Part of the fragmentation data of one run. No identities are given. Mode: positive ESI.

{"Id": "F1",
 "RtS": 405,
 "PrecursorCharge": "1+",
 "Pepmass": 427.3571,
 "Mz": [95.0859, 81.0703, 109.1014, 107.0858, 119.0856, 175.1482, 121.1013, 161.1324, 189.1636, 147.1167, 133.1012, 123.1169, 69.0704, 135.1167, 149.1322, 105.0701, 203.1792, 93.0703, 83.0860, 187.1479, 201.1635, 97.1016, 145.1010, 159.1167, 173.1326, 163.1480, 55.0550, 67.0549],
 "I": [100, 53, 52, 44, 39, 37, 35, 35, 33, 27, 24, 20, 19, 18, 17, 17, 17, 16, 16, 16, 16, 15, 14, 13, 12, 10, 9, 9]}

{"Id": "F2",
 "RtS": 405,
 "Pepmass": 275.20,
 "Mz": [275.2004, 133.1011, 105.0701, 147.1167, 119.0856, 81.0703, 91.0545, 107.0858, 93.0701, 95.0858, 159.1161, 145.1010, 121.1012, 67.0546, 79.0548, 131.0858, 161.1326, 69.0706, 57.0707, 109.1014, 55.0548, 83.0859, 135.1169, 173.1322, 257.1900, 149.0962, 89.0601, 117.0701],
 "I": [100, 92, 81, 80, 74, 41, 40, 36, 36, 34, 29, 28, 27, 25, 24, 23, 23, 21, 19, 18, 18, 16, 16, 16, 15, 14, 11, 11]}

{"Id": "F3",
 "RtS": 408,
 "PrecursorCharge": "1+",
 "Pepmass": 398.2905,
 "Mz": [95.0859, 81.0704, 93.0703, 147.1169, 119.0858, 121.1014, 135.1170, 107.0858, 133.1013, 64.0813, 109.1012, 105.0701, 69.0705, 67.0548, 159.1167, 161.1326, 123.1171, 149.1326, 79.0546, 173.1316, 145.1010, 91.0547, 114.0915, 83.0859, 175.1482, 97.1014, 131.0854, 57.0705],
 "I": [100, 90, 86, 73, 71, 68, 58, 58, 55, 54, 52, 49, 46, 44, 41, 41, 39, 35, 33, 33, 32, 26, 26, 26, 24, 24, 22, 19]}

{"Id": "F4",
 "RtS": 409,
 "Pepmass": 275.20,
 "Mz": [275.2003, 133.1011, 105.0701, 147.1166, 119.0856, 81.0703, 107.0857, 93.0702, 91.0546, 95.0859, 121.1013, 67.0548, 145.1010, 159.1167, 131.0854, 79.0547, 149.0959, 69.0704, 55.0549, 135.1167, 161.1323, 109.1012, 83.0859, 173.1318, 163.1117, 117.0698, 257.1889, 107.0492],
 "I": [100, 86, 77, 65, 64, 49, 45, 43, 40, 38, 31, 31, 29, 28, 24, 24, 24, 21, 20, 20, 19, 18, 16, 15, 14, 13, 12, 11]}

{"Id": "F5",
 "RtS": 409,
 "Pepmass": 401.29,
 "Mz": [57.0706, 99.0444, 71.0861, 97.0287, 95.0859, 127.0390, 85.1016, 81.0703, 109.1015, 109.0286, 283.2626, 69.0340, 83.0859, 69.0704, 81.0339, 67.0549, 55.0185, 97.1015, 123.1173, 311.2938, 71.0497, 121.1012, 55.0549, 73.0289, 85.0290, 107.0856, 133.1012, 119.0856],
 "I": [100, 95, 92, 86, 73, 59, 56, 54, 43, 41, 32, 31, 27, 27, 25, 22, 21, 20, 17, 15, 15, 14, 12, 11, 11, 10, 10, 10]}

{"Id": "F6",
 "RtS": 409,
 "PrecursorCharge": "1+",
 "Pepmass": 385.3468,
 "Mz": [85.0652, 95.0859, 121.1013, 107.0858, 109.1013, 81.0703, 191.1793, 149.1323, 135.1167, 93.0702, 69.0705, 163.1478, 119.0856, 161.1322, 147.1167, 133.1013, 123.1169, 203.1792, 175.1481, 137.1322, 189.1635, 217.1950, 105.0701, 83.0861, 57.0705, 177.1637, 159.1171, 67.0548],
 "I": [100, 90, 63, 57, 51, 47, 40, 40, 37, 31, 30, 29, 27, 26, 25, 23, 22, 20, 20, 20, 19, 17, 17, 16, 13, 13, 11, 11]}

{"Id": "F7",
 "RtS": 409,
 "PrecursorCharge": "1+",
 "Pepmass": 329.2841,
 "Mz": [95.0859, 81.0704, 121.1013, 109.1014, 107.0857, 147.1167, 135.1168, 133.1011, 161.1326, 93.0702, 119.0857, 69.0705, 187.1480, 173.1323, 159.1169, 123.1169, 149.1325, 163.1481, 175.1479, 189.1638, 105.0701, 201.1633, 145.1008, 83.0860, 93.0370, 203.1792, 329.2842, 215.1797],
 "I": [100, 81, 79, 73, 66, 53, 51, 51, 48, 46, 45, 36, 34, 33, 33, 33, 33, 32, 30, 29, 28, 24, 21, 21, 19, 18, 18, 18]}

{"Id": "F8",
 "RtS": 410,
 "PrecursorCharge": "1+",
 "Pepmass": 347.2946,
 "Mz": [95.0859, 81.0704, 107.0857, 109.1014, 121.1013, 135.1166, 133.1012, 149.1325, 147.1166, 93.0702, 71.0497, 163.1480, 119.0857, 161.1324, 123.1169, 105.0700, 189.1638, 69.0704, 127.1114, 173.1322, 153.1267, 159.1162, 67.0549, 145.1014, 83.0859, 175.1481, 187.1476, 125.0962],
 "I": [100, 92, 87, 83, 80, 78, 58, 55, 52, 51, 51, 49, 47, 38, 36, 33, 29, 25, 25, 22, 21, 21, 21, 20, 18, 16, 15, 15]}

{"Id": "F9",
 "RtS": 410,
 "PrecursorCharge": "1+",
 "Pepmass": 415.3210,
 "Mz": [95.0858, 135.1167, 147.1167, 121.1012, 107.0857, 81.0703, 119.0857, 133.1011, 109.1013, 189.1633, 159.1170, 177.1273, 201.1636, 149.1322, 93.0702, 161.1324, 187.1475, 173.1326, 145.1010, 195.1377, 175.1481, 69.0705, 163.1480, 123.1169, 105.0701, 191.1429, 215.1803, 203.1795],
 "I": [100, 75, 71, 68, 65, 65, 59, 59, 55, 54, 51, 49, 48, 48, 41, 38, 35, 33, 33, 32, 29, 28, 28, 25, 24, 23, 20, 19]}

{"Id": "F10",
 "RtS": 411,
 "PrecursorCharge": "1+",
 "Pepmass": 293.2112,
 "Mz": [57.0706, 85.0652, 123.0806, 81.0703, 95.0859, 105.0701, 93.0702, 133.1011, 107.0857, 67.0548, 79.0547, 109.1013, 119.0856, 173.1323, 131.0853, 147.1168, 137.0959, 121.1013, 91.0546, 145.1011, 69.0704, 151.0753, 95.0496, 151.1115, 157.1014, 149.0954, 135.1168, 135.0805],
 "I": [100, 75, 50, 41, 35, 33, 26, 25, 25, 24, 21, 21, 19, 18, 17, 15, 15, 15, 14, 12, 12, 11, 11, 10, 10, 9, 9, 9]}

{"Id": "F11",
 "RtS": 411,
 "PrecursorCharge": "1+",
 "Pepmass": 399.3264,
 "Mz": [95.0858, 121.1012, 135.1168, 107.0858, 109.1013, 81.0703, 163.1481, 149.1323, 147.1167, 93.0702, 119.0857, 133.1012, 161.1324, 203.1793, 175.1481, 123.1170, 105.0700, 177.1272, 189.1639, 101.0599, 159.1164, 69.0704, 163.1114, 195.1381, 177.1634, 181.1220, 67.0548, 296.2948],
 "I": [100, 76, 73, 71, 62, 59, 59, 57, 48, 41, 34, 34, 33, 30, 30, 25, 25, 24, 20, 19, 18, 17, 17, 16, 16, 15, 13, 13]}

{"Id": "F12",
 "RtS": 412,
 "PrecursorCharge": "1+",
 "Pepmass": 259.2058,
 "Mz": [259.2058, 241.1949, 175.1119, 159.1169, 123.1169, 201.1639, 63.9517, 173.1324, 147.1169, 145.1009, 121.1013, 133.1012, 171.1167, 185.1323, 131.0856, 81.0704, 95.0859, 119.0859, 199.1483, 107.0859, 215.1795, 105.0701, 161.1326, 93.0703, 157.1009, 175.1478, 109.1014, 135.1166],
 "I": [100, 97, 46, 40, 34, 33, 33, 31, 31, 31, 30, 29, 29, 28, 27, 26, 24, 24, 24, 23, 22, 21, 21, 20, 19, 17, 17, 15]}

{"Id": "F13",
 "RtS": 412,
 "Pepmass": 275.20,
 "Mz": [133.1011, 119.0856, 105.0701, 79.0547, 93.0702, 147.1167, 275.2005, 107.0857, 91.0546, 135.1168, 81.0703, 95.0858, 121.1012, 161.1322, 67.0548, 80.0625, 159.1167, 145.1010, 131.0853, 109.1015, 173.1320, 215.1793, 69.0704, 57.0705, 149.0959, 135.0807, 123.0804, 55.0549],
 "I": [100, 100, 97, 92, 87, 84, 74, 74, 70, 64, 57, 57, 45, 44, 43, 36, 34, 33, 28, 26, 25, 24, 21, 20, 20, 17, 17, 17]}

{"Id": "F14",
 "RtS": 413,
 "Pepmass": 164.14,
 "Mz": [164.1434, 113.9639, 131.9743, 72.9377, 90.9482, 107.0859, 63.9435, 140.9844, 93.0703, 121.1013],
 "I": [100, 59, 16, 15, 6, 4, 3, 2, 2, 2]}

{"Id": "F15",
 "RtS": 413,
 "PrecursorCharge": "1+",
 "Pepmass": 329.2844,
 "Mz": [95.0859, 109.1014, 81.0703, 121.1013, 135.1167, 107.0857, 147.1167, 133.1011, 161.1324, 175.1481, 93.0702, 119.0857, 149.1323, 187.1479, 69.0705, 123.1168, 189.1637, 163.1479, 159.1168, 311.2728, 203.1793, 105.0700, 173.1323, 201.1633, 145.1011, 329.2831, 215.1790, 75.0266],
 "I": [100, 92, 84, 77, 76, 70, 61, 59, 56, 50, 50, 48, 42, 40, 39, 39, 38, 37, 36, 34, 32, 31, 30, 27, 25, 25, 19, 19]}

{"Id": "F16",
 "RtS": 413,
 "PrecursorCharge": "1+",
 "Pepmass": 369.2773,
 "Mz": [369.2764, 95.0859, 81.0704, 121.1015, 93.0704, 109.1013, 107.0857, 133.1010, 119.0853, 159.1165, 145.1013, 147.1166, 173.1320, 135.1165, 161.1324, 69.0703, 105.0700, 67.0547, 95.0495, 123.1167, 199.1477, 187.1478, 72.0812, 171.1167, 175.1476, 79.0545, 91.0545, 131.0854],
 "I": [100, 46, 43, 32, 31, 30, 30, 26, 26, 25, 23, 20, 18, 18, 18, 17, 16, 16, 15, 15, 13, 8, 8, 7, 7, 7, 6, 6]}

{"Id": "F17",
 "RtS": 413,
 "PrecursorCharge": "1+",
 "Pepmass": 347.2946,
 "Mz": [111.1170, 69.0704, 121.1012, 81.0703, 95.0858, 93.0702, 175.1480, 109.1014, 107.0857, 119.0855, 135.1168, 133.1009, 147.1166, 105.0700, 123.1171, 161.1324, 149.1324, 163.1484, 139.1118, 67.0547, 83.0860, 173.1323, 159.1168, 79.0546, 145.1010, 55.0549, 71.0496, 187.1483],
 "I": [100, 82, 79, 68, 59, 49, 47, 40, 38, 33, 32, 25, 23, 19, 17, 17, 17, 15, 15, 13, 12, 12, 11, 11, 10, 10, 9, 9]}

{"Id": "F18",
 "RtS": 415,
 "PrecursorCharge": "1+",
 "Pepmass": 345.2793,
 "Mz": [95.0859, 121.1014, 109.1015, 107.0858, 93.0703, 81.0704, 135.1169, 133.1012, 161.1325, 147.1167, 119.0856, 159.1170, 149.1325, 105.0703, 145.1008, 125.0961, 69.0704, 175.1479, 173.1322, 99.0444, 123.1172, 201.1637, 83.0860, 67.0549, 187.1482, 131.0857, 163.1478, 55.0549],
 "I": [100, 92, 91, 88, 76, 75, 74, 65, 59, 55, 51, 49, 49, 40, 36, 35, 34, 33, 30, 30, 28, 28, 25, 24, 21, 19, 19, 18]}

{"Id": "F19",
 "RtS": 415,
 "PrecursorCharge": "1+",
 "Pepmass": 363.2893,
 "Mz": [95.0859, 121.1014, 99.0444, 107.0858, 93.0703, 149.1324, 109.1015, 81.0704, 133.1012, 69.0704, 135.1168, 119.0857, 147.1166, 71.0498, 145.1010, 64.0510, 111.1171, 159.1170, 173.1325, 105.0703, 89.0600, 161.1321, 175.1483, 67.0548, 83.0861, 141.0912, 109.0650, 123.1171],
 "I": [100, 87, 86, 83, 82, 75, 70, 65, 57, 52, 51, 50, 46, 45, 41, 41, 40, 39, 39, 35, 35, 33, 28, 26, 26, 26, 24, 23]}

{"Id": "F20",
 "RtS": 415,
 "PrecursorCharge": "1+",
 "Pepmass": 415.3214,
 "Mz": [135.1168, 177.1273, 195.1379, 95.0859, 133.1012, 109.1015, 121.1013, 107.0858, 147.1168, 159.1167, 201.1637, 119.0857, 81.0704, 161.1323, 149.1324, 93.0703, 189.1636, 145.1010, 105.0702, 187.1479, 163.1116, 203.1792, 181.1221, 207.1380, 173.1326, 175.1481, 99.0443, 123.1169],
 "I": [100, 64, 52, 48, 45, 41, 39, 38, 34, 32, 27, 26, 26, 26, 24, 21, 19, 18, 17, 15, 15, 15, 13, 13, 12, 12, 11, 9]}

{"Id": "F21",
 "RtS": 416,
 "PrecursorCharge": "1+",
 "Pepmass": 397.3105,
 "Mz": [201.1638, 159.1168, 187.1481, 109.1015, 95.0859, 133.1012, 173.1324, 145.1013, 147.1169, 135.1169, 107.0859, 121.1013, 203.1794, 81.0704, 119.0857, 215.1793, 161.1325, 397.3113, 189.1637, 175.1482, 105.0702, 177.1273, 149.1325, 93.0704, 131.0855, 69.0705, 195.1379, 199.1481],
 "I": [100, 60, 38, 38, 35, 34, 33, 31, 30, 29, 25, 24, 22, 22, 20, 19, 16, 14, 14, 14, 14, 13, 13, 13, 12, 10, 9, 9]}

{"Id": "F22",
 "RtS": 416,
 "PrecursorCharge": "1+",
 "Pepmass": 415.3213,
 "Mz": [135.1169, 177.1274, 195.1380, 95.0859, 133.1013, 121.1014, 107.0859, 147.1168, 109.1015, 81.0704, 159.1169, 119.0857, 201.1639, 149.1325, 161.1326, 93.0703, 145.1012, 105.0702, 189.1636, 203.1796, 136.1202, 163.1115, 173.1326, 99.0445, 187.1481, 181.1223, 101.0601, 207.1380],
 "I": [100, 58, 49, 48, 46, 43, 39, 37, 36, 29, 26, 26, 24, 23, 22, 20, 18, 17, 16, 14, 14, 14, 13, 13, 13, 12, 12, 11]}

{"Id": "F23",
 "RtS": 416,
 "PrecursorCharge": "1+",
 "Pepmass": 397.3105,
 "Mz": [201.1638, 159.1168, 109.1014, 133.1012, 145.1012, 95.0859, 187.1481, 173.1325, 135.1169, 147.1168, 202.1671, 107.0858, 81.0704, 121.1013, 119.0858, 203.1798, 215.1794, 93.0703, 149.1325, 161.1326, 189.1639, 105.0702, 177.1273, 160.1201, 131.0857, 175.1481, 57.0706, 69.0705],
 "I": [100, 64, 43, 39, 39, 38, 37, 35, 34, 30, 29, 29, 26, 25, 23, 22, 19, 16, 15, 15, 15, 14, 14, 14, 13, 12, 11, 11]}

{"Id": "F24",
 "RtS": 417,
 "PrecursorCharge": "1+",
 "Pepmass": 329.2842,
 "Mz": [81.0704, 95.0859, 109.1014, 121.1013, 147.1168, 107.0858, 133.1013, 69.0705, 93.0702, 119.0858, 161.1327, 135.1169, 105.0702, 159.1167, 123.1168, 145.1011, 149.1324, 173.1326, 83.0860, 189.1641, 203.1791, 187.1480, 175.1484, 201.1636, 75.0267, 311.2735, 93.0370, 271.2417],
 "I": [100, 74, 49, 45, 42, 39, 37, 36, 33, 32, 30, 28, 28, 26, 25, 23, 23, 20, 19, 18, 18, 18, 17, 17, 15, 14, 13, 13]}

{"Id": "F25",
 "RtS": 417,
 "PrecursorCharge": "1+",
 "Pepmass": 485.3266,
 "Mz": [175.1481, 81.0704, 95.0860, 107.0858, 436.2981, 121.1013, 135.1168, 137.1325, 119.0857, 109.1015, 93.0702, 163.1482, 312.1716, 133.1013, 437.3020, 176.1514, 159.1169, 147.1170, 145.1008, 69.0704, 313.1781, 161.1325, 149.1323, 123.1170, 409.2711, 183.1169, 173.1326, 185.1325],
 "I": [100, 62, 57, 20, 19, 18, 16, 15, 15, 13, 11, 11, 11, 10, 10, 9, 8, 8, 7, 7, 7, 7, 6, 6, 6, 6, 6, 6]}

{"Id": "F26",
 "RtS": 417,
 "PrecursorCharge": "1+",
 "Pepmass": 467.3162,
 "Mz": [175.1481, 81.0704, 95.0859, 436.2973, 137.1324, 109.1015, 437.3029, 119.0856, 312.1717, 107.0858, 409.2735, 135.1169, 121.1014, 299.1638, 133.1011, 93.0703, 239.1429, 67.0549, 313.1789, 209.1330, 223.1483, 63.9877, 251.1428, 176.1516, 145.1009, 183.1169, 161.1326, 195.1173],
 "I": [100, 93, 62, 36, 22, 18, 17, 16, 16, 13, 13, 12, 11, 10, 9, 9, 8, 8, 8, 7, 7, 7, 7, 6, 6, 6, 6, 6]}

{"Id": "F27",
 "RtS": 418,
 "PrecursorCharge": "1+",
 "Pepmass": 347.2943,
 "Mz": [95.0859, 109.1014, 81.0704, 123.1170, 121.1013, 107.0858, 97.1016, 83.0860, 93.0703, 133.1012, 69.0704, 151.1115, 55.0550, 67.0548, 147.1170, 119.0857, 135.1165, 105.0704, 189.1636, 125.0961, 161.1321, 71.0498, 145.1011, 149.1324, 79.0546, 57.0705, 109.0649, 159.1166],
 "I": [100, 93, 83, 80, 70, 69, 56, 51, 40, 39, 28, 23, 21, 21, 20, 18, 18, 18, 17, 15, 13, 12, 11, 11, 10, 9, 9, 8]}

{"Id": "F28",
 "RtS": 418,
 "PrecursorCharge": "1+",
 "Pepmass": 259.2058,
 "Mz": [175.1481, 259.2057, 201.1637, 119.0857, 159.1167, 145.1012, 133.1012, 69.0705, 161.1325, 123.1170, 85.0653, 171.1167, 95.0859, 185.1324, 71.0498, 147.1169, 173.1325, 241.1950, 121.1013, 107.0857, 109.1015, 81.0704, 105.0701, 93.0702, 157.1011, 203.1433, 131.0854, 135.0802],
 "I": [100, 46, 40, 37, 35, 30, 30, 29, 28, 26, 25, 21, 21, 19, 19, 18, 18, 17, 17, 16, 15, 15, 15, 13, 12, 12, 12, 12]}

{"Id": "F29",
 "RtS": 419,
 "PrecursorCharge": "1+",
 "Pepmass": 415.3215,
 "Mz": [135.1169, 177.1274, 195.1378, 95.0859, 109.1014, 107.0859, 121.1014, 133.1012, 81.0704, 147.1167, 119.0857, 93.0703, 159.1167, 63.9485, 149.1327, 89.0601, 161.1323, 201.1636, 189.1637, 145.1012, 105.0702, 173.1324, 123.1167, 187.1483, 163.1118, 203.1795, 101.0600, 69.0705],
 "I": [100, 53, 50, 48, 46, 46, 44, 42, 34, 34, 33, 29, 29, 28, 28, 27, 25, 23, 19, 19, 18, 16, 15, 15, 14, 13, 13, 13]}

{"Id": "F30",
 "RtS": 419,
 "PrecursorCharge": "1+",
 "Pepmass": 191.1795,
 "Mz": [191.1794, 121.1014, 95.0859, 135.1168, 107.0859, 109.1014, 69.0705, 93.0703, 149.1325, 83.0860, 81.0704, 97.1015, 133.1012, 55.0550, 123.1168, 173.1322, 79.0549, 145.1014, 122.1046, 135.0810, 105.0701, 131.0859, 136.1198, 57.0706, 67.0548, 163.1481, 163.0282, 119.0857],
 "I": [100, 74, 66, 62, 41, 37, 25, 21, 16, 14, 12, 9, 7, 6, 6, 5, 4, 4, 4, 4, 4, 3, 3, 3, 3, 3, 3, 2]}

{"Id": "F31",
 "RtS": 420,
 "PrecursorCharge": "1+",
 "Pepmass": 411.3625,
 "Mz": [95.0859, 163.1481, 107.0858, 121.1013, 149.1324, 109.1015, 189.1638, 81.0704, 135.1168, 203.1794, 161.1324, 175.1481, 119.0858, 177.1637, 147.1168, 93.0703, 123.1170, 133.1012, 191.1794, 187.1481, 105.0701, 69.0706, 231.2108, 201.1637, 83.0861, 173.1324, 159.1169, 67.0548],
 "I": [100, 81, 59, 55, 47, 44, 41, 38, 35, 26, 26, 25, 25, 23, 22, 21, 19, 18, 16, 15, 12, 10, 10, 10, 9, 9, 9, 8]}

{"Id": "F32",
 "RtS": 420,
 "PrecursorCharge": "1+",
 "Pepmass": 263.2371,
 "Mz": [81.0703, 95.0858, 67.0548, 109.1013, 123.1168, 121.1012, 93.0702, 69.0704, 107.0857, 83.0859, 263.2364, 133.1010, 245.2260, 57.0705, 119.0855, 147.1167, 161.1322, 135.1167, 123.0805, 79.0546, 55.0549, 97.1015, 175.1479, 163.1478, 105.0701, 91.0546, 149.1322, 71.0860],
 "I": [100, 97, 69, 54, 25, 24, 24, 23, 22, 20, 20, 18, 18, 15, 14, 14, 14, 13, 12, 12, 11, 11, 11, 10, 10, 10, 10, 9]}

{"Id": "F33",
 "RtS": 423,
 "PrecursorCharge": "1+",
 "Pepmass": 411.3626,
 "Mz": [95.0859, 163.1479, 121.1012, 107.0857, 109.1013, 149.1324, 81.0703, 135.1167, 189.1636, 119.0855, 175.1480, 203.1791, 93.0702, 133.1011, 161.1323, 147.1168, 177.1636, 123.1170, 105.0701, 191.1791, 69.0704, 187.1479, 159.1168, 83.0859, 201.1637, 173.1326, 145.1011, 67.0546],
 "I": [100, 71, 67, 61, 48, 43, 41, 36, 35, 27, 27, 27, 26, 25, 24, 23, 21, 21, 17, 16, 15, 14, 13, 11, 11, 10, 10, 10]}

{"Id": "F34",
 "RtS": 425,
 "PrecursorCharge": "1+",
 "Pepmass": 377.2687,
 "Mz": [93.0702, 81.0704, 95.0859, 67.0548, 107.0858, 121.1013, 79.0547, 135.1169, 89.0601, 149.1324, 109.1014, 119.0857, 133.1012, 131.0857, 91.0545, 147.1168, 261.2212, 69.0705, 145.1011, 105.0701, 159.1168, 83.0860, 55.0549, 161.1322, 57.0706, 173.1324, 123.1168, 117.0703],
 "I": [100, 90, 77, 74, 68, 67, 64, 59, 56, 37, 36, 34, 32, 30, 28, 27, 24, 24, 23, 23, 22, 19, 19, 18, 16, 16, 12, 10]}

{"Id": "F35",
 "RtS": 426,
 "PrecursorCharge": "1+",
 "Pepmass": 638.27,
 "Mz": [559.2335, 560.2369, 587.2280, 517.2231, 588.2320, 531.2460, 518.2297, 550.2528, 499.2129, 549.2480, 532.2501, 500.2217, 513.1913, 561.2418, 514.1976, 491.1983, 486.2039, 529.2229, 527.2084, 474.1984, 473.1887, 490.1978, 487.2088, 528.2106, 93.0702, 81.0703, 109.1011, 591.2554],
 "I": [100, 69, 24, 24, 18, 16, 15, 13, 13, 13, 12, 10, 9, 8, 7, 6, 5, 5, 5, 5, 5, 5, 5, 5, 5, 5, 4, 4]}

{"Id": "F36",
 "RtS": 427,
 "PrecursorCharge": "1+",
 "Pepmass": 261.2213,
 "Mz": [93.0702, 121.1013, 243.2106, 107.0857, 81.0703, 95.0859, 135.1168, 261.2213, 67.0548, 79.0547, 149.1323, 145.1011, 131.0855, 147.1169, 109.1014, 133.1010, 173.1324, 105.0702, 119.0856, 159.1165, 161.1321, 163.1480, 91.0545, 69.0704, 187.1481, 201.1637, 123.1167, 83.0859],
 "I": [100, 88, 83, 78, 70, 69, 68, 54, 49, 47, 44, 40, 40, 39, 39, 38, 37, 36, 35, 33, 33, 29, 26, 26, 24, 19, 18, 17]}

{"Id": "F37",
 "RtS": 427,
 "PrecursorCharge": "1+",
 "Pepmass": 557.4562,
 "Mz": [81.0703, 95.0858, 119.0857, 67.0549, 109.1013, 557.4607, 105.0701, 69.0704, 161.1325, 147.1166, 133.1012, 145.1010, 131.0855, 107.0855, 55.0549, 121.1010, 93.0702, 173.1319, 83.0859, 135.1167, 187.1479, 175.1478, 159.1161, 123.1171, 497.3641, 97.1015, 149.1324, 201.1639],
 "I": [100, 95, 73, 63, 59, 57, 55, 51, 49, 45, 45, 44, 42, 42, 42, 41, 41, 40, 38, 35, 33, 30, 30, 30, 29, 26, 23, 22]}

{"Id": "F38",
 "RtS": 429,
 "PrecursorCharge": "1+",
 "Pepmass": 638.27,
 "Mz": [559.2331, 560.2363, 531.2388, 587.2281, 588.2306, 532.2415, 499.2124, 500.2211, 561.2408, 486.2036, 472.2285, 487.2087, 473.1891, 517.2224, 528.2127, 503.2485, 471.2189, 518.2265, 64.0504, 474.1973, 527.2072, 444.1870],
 "I": [100, 74, 19, 18, 14, 12, 10, 9, 8, 6, 5, 5, 5, 5, 4, 4, 4, 4, 4, 3, 3, 3]}

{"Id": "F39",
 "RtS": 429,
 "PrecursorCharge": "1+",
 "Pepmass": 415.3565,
 "Mz": [121.1011, 95.0857, 109.1012, 81.0702, 107.0856, 135.1166, 93.0701, 69.0704, 149.1322, 133.1010, 147.1165, 161.1322, 119.0855, 123.1168, 105.0701, 163.1479, 175.1476, 189.1634, 159.1166, 145.1009, 71.0496, 173.1322, 83.0858, 187.1477, 203.1786, 67.0547, 85.0652, 79.0545],
 "I": [100, 99, 79, 76, 68, 63, 52, 52, 47, 46, 40, 35, 35, 32, 24, 23, 23, 20, 20, 19, 19, 19, 17, 15, 15, 14, 13, 13]}

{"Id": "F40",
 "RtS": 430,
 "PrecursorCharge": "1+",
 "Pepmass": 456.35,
 "Mz": [456.3522, 95.0858, 109.1012, 81.0704, 107.0855, 121.1014, 93.0702, 147.1165, 135.1165, 133.1011, 119.0857, 145.1012, 105.0701, 159.1165, 69.0703, 123.1165, 161.1319, 187.1477, 175.1478, 149.1323, 173.1323, 189.1635, 125.0960, 83.0858, 97.0651, 79.0548, 163.1480, 137.1321],
 "I": [100, 27, 23, 22, 22, 20, 19, 16, 16, 16, 13, 12, 11, 10, 10, 10, 10, 9, 8, 8, 7, 7, 7, 4, 4, 4, 3, 3]}

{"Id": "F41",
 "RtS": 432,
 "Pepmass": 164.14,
 "Mz": [164.1432, 113.9638, 72.9376, 131.9742, 90.9480, 107.0858, 140.9840],
 "I": [100, 66, 18, 17, 7, 5, 2]}

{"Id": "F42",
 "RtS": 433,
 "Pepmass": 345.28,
 "Mz": [109.1014, 121.1013, 95.0859, 81.0703, 107.0856, 93.0702, 135.1166, 119.0856, 133.1010, 69.0705, 175.1482, 67.0549, 147.1166, 137.0960, 105.0702, 149.1323, 159.1171, 161.1325, 145.1010, 173.1320, 123.1169, 131.0853, 79.0545, 97.1016, 99.0444, 125.0958, 55.0548, 151.1116],
 "I": [100, 91, 91, 82, 77, 63, 48, 46, 43, 42, 38, 37, 37, 36, 31, 30, 27, 27, 25, 25, 25, 23, 20, 18, 10, 10, 10, 9]}

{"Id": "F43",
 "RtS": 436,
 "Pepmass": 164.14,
 "Mz": [164.1432, 113.9639, 131.9742, 72.9377, 90.9481, 107.0857, 135.0440, 140.9842, 145.0287],
 "I": [100, 71, 19, 18, 8, 4, 4, 3, 2]}

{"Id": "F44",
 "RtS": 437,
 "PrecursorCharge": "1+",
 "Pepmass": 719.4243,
 "Mz": [719.4237, 441.2360, 370.1992, 442.2399, 81.0704, 94.0266, 93.0702, 133.1016, 119.0854, 107.0860, 163.0481, 121.1013, 301.1767, 95.0856],
 "I": [100, 20, 8, 2, 2, 2, 1, 1, 1, 1, 1, 1, 1, 1]}

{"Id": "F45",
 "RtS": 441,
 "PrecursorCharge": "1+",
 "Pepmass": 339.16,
 "Mz": [191.0009, 176.9853, 187.0060, 205.0167, 189.0058, 171.0113, 159.0112, 172.9902, 227.0371, 185.0270, 173.0268, 169.0322, 201.0213, 132.9959, 190.0086, 155.0163, 203.0012, 156.9956, 174.9902, 167.0164, 144.9955, 213.0222, 183.0468, 241.0530, 181.0317, 184.9913, 195.0478, 142.9801],
 "I": [100, 51, 32, 28, 23, 22, 21, 21, 16, 16, 15, 14, 14, 13, 12, 12, 12, 11, 11, 11, 11, 10, 10, 10, 9, 8, 7, 7]}

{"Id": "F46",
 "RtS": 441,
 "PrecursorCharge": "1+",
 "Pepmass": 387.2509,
 "Mz": [81.0705, 93.0704, 121.1015, 95.0859, 107.0860, 135.1169, 67.0549, 79.0547, 83.0109, 119.0859, 109.1014, 133.1010, 105.0701, 147.1173, 69.0705, 159.1167, 161.1327, 149.1334, 131.0856, 123.1171, 91.0547, 175.1482, 145.1015, 85.0653, 173.1330, 55.0550, 97.1020, 83.0861],
 "I": [100, 97, 97, 83, 70, 62, 45, 44, 38, 38, 37, 37, 33, 31, 30, 30, 18, 16, 16, 14, 12, 11, 11, 10, 10, 10, 9, 9]}

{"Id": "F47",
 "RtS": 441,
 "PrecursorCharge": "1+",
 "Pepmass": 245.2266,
 "Mz": [245.2265, 175.1482, 189.1639, 95.0860, 163.1482, 161.1325, 149.1326, 109.1016, 121.1014, 147.1169, 81.0704, 133.1014, 135.1170, 119.0858, 107.0860, 123.1171, 93.0704, 105.0704, 203.1797, 69.0705, 83.0860, 137.1326, 57.0707, 67.0549, 91.0547, 97.1016, 55.0550, 187.1480],
 "I": [100, 52, 46, 44, 42, 37, 37, 36, 35, 35, 34, 32, 30, 29, 28, 26, 19, 19, 19, 19, 14, 13, 12, 11, 10, 9, 8, 6]}

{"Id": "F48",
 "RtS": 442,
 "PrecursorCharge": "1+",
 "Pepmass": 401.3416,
 "Mz": [85.0653, 107.0858, 95.0859, 121.1013, 109.1015, 81.0704, 135.1169, 93.0703, 163.1482, 71.0498, 161.1326, 69.0705, 149.1327, 119.0857, 133.1011, 97.0651, 147.1166, 105.0702, 175.1483, 201.1644, 189.1638, 137.1327, 111.0808, 83.0860, 159.1167, 203.1792, 145.1012, 283.2628],
 "I": [100, 45, 45, 32, 29, 29, 23, 23, 21, 20, 20, 16, 15, 15, 14, 14, 13, 11, 9, 9, 9, 8, 7, 7, 7, 7, 7, 7]}

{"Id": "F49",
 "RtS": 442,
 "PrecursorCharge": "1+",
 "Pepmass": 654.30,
 "Mz": [575.2596, 576.2648, 489.2218, 603.2544, 501.2235, 488.2163, 574.2542, 547.2583, 519.2277, 490.2302, 502.2380, 604.2596, 487.2102, 548.2856, 503.2434, 573.2512, 518.2244, 577.2697, 529.2148, 475.1988, 531.2284, 585.2484, 500.2178, 517.2209, 491.2111, 549.2822, 530.2208, 473.2322],
 "I": [100, 45, 29, 18, 14, 14, 13, 10, 9, 9, 9, 8, 7, 7, 6, 6, 6, 5, 5, 5, 5, 4, 4, 4, 4, 4, 4, 4]}

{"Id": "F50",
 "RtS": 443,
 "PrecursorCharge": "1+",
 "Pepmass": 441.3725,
 "Mz": [95.0858, 109.1014, 81.0703, 121.1012, 107.0857, 135.1167, 123.1168, 149.1323, 69.0704, 133.1010, 93.0702, 147.1167, 119.0857, 161.1320, 64.0270, 175.1476, 203.1803, 177.1634, 137.1324, 159.1168, 163.1479, 145.1009, 67.0546, 105.0701, 173.1323, 201.1634, 189.1639, 83.0859],
 "I": [100, 70, 65, 65, 61, 58, 39, 38, 35, 32, 32, 32, 31, 30, 27, 26, 23, 23, 22, 21, 21, 20, 20, 20, 18, 18, 17, 17]}

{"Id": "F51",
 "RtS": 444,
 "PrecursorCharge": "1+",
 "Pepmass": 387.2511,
 "Mz": [93.0703, 121.1013, 79.0547, 107.0860, 95.0860, 81.0705, 135.1171, 67.0549, 91.0546, 133.1013, 83.0110, 109.1016, 105.0701, 69.0705, 149.1327, 119.0859, 123.1172, 147.1170, 83.0862, 57.0706, 159.1173, 55.0550, 373.1456, 161.1328, 145.1016, 97.1015, 157.1010, 175.1482],
 "I": [100, 89, 88, 83, 82, 81, 71, 52, 48, 48, 48, 40, 34, 34, 32, 31, 28, 24, 23, 23, 15, 15, 15, 15, 14, 12, 12, 11]}

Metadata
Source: Euphorbiaceae
Mass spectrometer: Q-Exactive Plus
Preparation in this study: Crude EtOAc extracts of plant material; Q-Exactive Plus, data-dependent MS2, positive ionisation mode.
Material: plant crude extract
Method: Q-Exactive Plus, ddMS2, positive mode
Setting: New Caledonia
Extract: ethyl acetate
Dataset: New Caledonian Euphorbiaceae part1
Tags: euphorbiaceae, new-caledonia
Repository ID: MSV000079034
